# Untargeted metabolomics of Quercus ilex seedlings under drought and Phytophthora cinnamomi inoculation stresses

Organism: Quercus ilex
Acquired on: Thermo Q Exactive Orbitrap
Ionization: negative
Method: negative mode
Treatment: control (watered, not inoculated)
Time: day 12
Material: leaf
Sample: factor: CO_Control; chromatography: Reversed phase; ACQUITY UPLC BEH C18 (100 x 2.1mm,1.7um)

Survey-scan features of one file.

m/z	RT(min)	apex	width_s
96.970	0.04	7.5e7	3
235.926	0.09	8.3e6	23
96.970	0.11	7.9e7	2
112.985	0.12	3.3e8	14
164.957	0.12	1.1e7	22
96.970	0.15	8.3e7	4
96.970	0.21	8.2e7	3
96.970	0.26	7.5e7	4
112.986	0.29	3.1e8	8
96.970	0.29	8.0e7	3
96.970	0.33	7.9e7	4
116.928	0.33	1.8e7	4
160.976	0.39	2.1e7	1
210.950	0.39	1.3e7	1
278.925	0.39	8.1e6	1
130.984	0.39	1.7e7	1
386.939	0.41	5.4e7	3
159.979	0.41	2.3e7	2
272.959	0.41	2.6e8	3
288.936	0.41	2.6e7	3
402.917	0.41	2.0e7	3
500.920	0.41	1.2e7	2
158.978	0.42	1.9e8	3
174.956	0.42	2.3e7	3
130.984	0.42	1.8e7	2
244.964	0.42	1.2e7	3
340.946	0.42	1.6e7	3
178.978	0.43	8.5e7	1
226.966	0.43	5.0e7	1
206.973	0.43	3.5e7	1
150.983	0.43	1.0e7	1
152.978	0.43	9.4e6	1
294.953	0.43	1.4e7	1
310.927	0.43	1.4e7	1
378.915	0.43	1.3e7	1
394.889	0.43	1.3e7	1
242.939	0.43	1.2e7	1
112.986	0.44	1.8e8	3
128.960	0.44	8.6e7	2
264.934	0.44	2.4e7	2
280.908	0.44	2.3e7	1
180.973	0.44	2.2e7	3
348.896	0.44	1.8e7	2
196.947	0.44	1.4e7	2
364.869	0.44	1.4e7	1
248.960	0.44	1.2e7	2
332.922	0.44	1.0e7	2
296.882	0.44	1.0e7	1
432.857	0.44	9.4e6	1
173.104	0.45	8.9e7	2
241.092	0.45	3.2e7	1
257.066	0.45	2.3e7	1
325.053	0.45	1.1e7	1
131.082	0.45	9.6e6	2
225.062	0.46	2.7e8	1
131.046	0.46	3.8e7	2
104.035	0.46	1.4e7	1
154.062	0.46	1.1e7	2
164.957	0.46	1.1e7	1
132.030	0.46	6.9e7	1
293.049	0.46	1.9e7	1
145.062	0.46	9.8e6	2
78.959	0.46	9.6e6	1
197.808	0.47	2.4e7	1
195.811	0.47	2.0e7	1
154.928	0.47	1.3e7	1
199.805	0.47	1.3e7	1
199.038	0.47	3.5e8	2
96.969	0.47	1.2e8	2
193.035	0.47	3.8e7	2
275.054	0.47	1.9e7	2
261.038	0.47	9.6e6	2
215.033	0.48	1.3e9	2
207.051	0.48	3.8e8	2
277.033	0.48	3.3e8	2
195.051	0.48	3.0e8	2
96.960	0.48	2.3e8	2
146.046	0.48	1.7e8	2
209.030	0.48	7.0e7	2
337.094	0.48	4.3e7	1
383.100	0.48	2.5e7	2
217.048	0.48	2.2e7	2
369.084	0.48	1.8e7	1
105.019	0.48	1.4e7	4
113.024	0.48	1.3e7	1
337.054	0.48	1.1e7	2
336.098	0.48	9.0e6	1
165.040	0.49	1.7e9	2
353.089	0.49	1.7e8	2
339.074	0.49	6.6e7	2
423.091	0.49	5.0e7	2
352.093	0.49	4.4e7	1
307.043	0.49	2.1e7	2
338.078	0.49	1.7e7	2
395.100	0.49	1.5e7	2
331.088	0.49	1.5e7	1
317.055	0.49	1.3e7	2
209.067	0.49	5.2e8	2
96.960	0.49	2.4e8	1
237.061	0.49	1.5e8	1
168.981	0.49	8.0e7	2
439.088	0.49	5.6e7	1
377.085	0.49	5.4e7	1
361.090	0.49	5.2e7	2
245.043	0.49	4.5e7	2
113.024	0.49	3.2e7	2
242.052	0.49	3.0e7	1
345.104	0.49	2.8e7	2
163.061	0.49	2.5e7	2
387.114	0.49	2.0e7	1
423.081	0.49	2.0e7	1
367.105	0.49	1.9e7	1
143.035	0.49	1.8e7	2
98.956	0.49	1.7e7	1
379.082	0.49	1.5e7	1
247.040	0.49	1.4e7	2
335.029	0.49	1.4e7	1
411.095	0.49	1.4e7	2
87.009	0.49	1.3e7	2
263.017	0.49	1.2e7	2
239.077	0.49	1.2e7	2
397.079	0.49	9.8e6	1
218.067	0.49	9.3e6	1
179.056	0.50	2.3e8	4
223.046	0.50	1.9e8	1
135.030	0.50	1.2e8	1
161.045	0.50	6.2e7	2
89.024	0.50	5.3e7	2
327.093	0.50	5.3e7	1
101.024	0.50	3.0e7	2
182.997	0.50	2.8e7	1
129.019	0.50	2.7e7	1
119.035	0.50	2.1e7	2
71.014	0.50	1.5e7	4
439.074	0.50	1.5e7	1
307.034	0.50	1.0e7	2
131.035	0.50	9.9e6	4
323.079	0.50	9.3e6	1
151.061	0.50	8.8e6	2
371.119	0.50	1.0e8	2
379.105	0.50	4.8e7	2
365.089	0.50	3.8e7	3
221.030	0.50	3.4e7	2
357.104	0.50	2.0e7	2
517.177	0.50	1.6e7	2
262.057	0.50	1.6e7	2
254.052	0.50	1.2e7	3
378.109	0.50	1.2e7	2
335.079	0.50	1.1e7	1
364.093	0.50	8.5e6	3
429.125	0.50	8.0e6	2
383.119	0.51	1.4e9	2
391.105	0.51	4.8e8	2
289.033	0.51	2.2e8	4
390.109	0.51	1.3e8	2
267.072	0.51	4.9e7	2
112.986	0.51	2.9e7	2
401.130	0.51	2.7e7	2
275.017	0.51	2.5e7	2
533.172	0.51	2.3e7	2
82.954	0.51	2.0e7	2
152.986	0.51	1.2e7	2
207.015	0.51	1.2e7	2
191.056	0.51	3.1e9	2
205.035	0.51	8.5e7	2
481.062	0.51	4.1e7	2
397.098	0.51	1.2e7	2
163.025	0.51	8.4e6	2
203.020	0.52	1.7e7	2
147.030	0.52	1.5e7	4
325.077	0.52	1.2e7	3
177.040	0.52	1.0e7	6
111.009	0.52	9.8e6	1
317.064	0.52	1.0e8	2
173.009	0.52	2.8e7	3
349.094	0.52	1.2e7	3
165.077	0.52	8.9e6	3
332.067	0.53	1.8e7	3
333.063	0.53	6.7e7	3
305.049	0.53	1.7e7	4
101.024	0.53	1.3e7	6
96.960	0.54	8.6e7	2
289.024	0.54	5.2e7	4
125.001	0.54	3.7e7	3
149.045	0.54	2.8e7	8
96.969	0.54	1.5e7	1
443.140	0.54	1.0e7	3
133.014	0.54	5.9e8	4
191.020	0.54	5.4e8	3
115.004	0.54	3.8e7	6
391.069	0.54	2.3e7	4
111.009	0.54	1.7e7	3
290.981	0.54	8.9e6	4
96.960	0.56	5.7e7	2
275.022	0.58	1.9e7	4
219.051	0.58	1.0e7	12
343.124	0.61	9.9e6	4
226.978	0.62	1.8e7	5
112.986	0.64	6.1e8	10
96.960	0.65	1.2e7	8
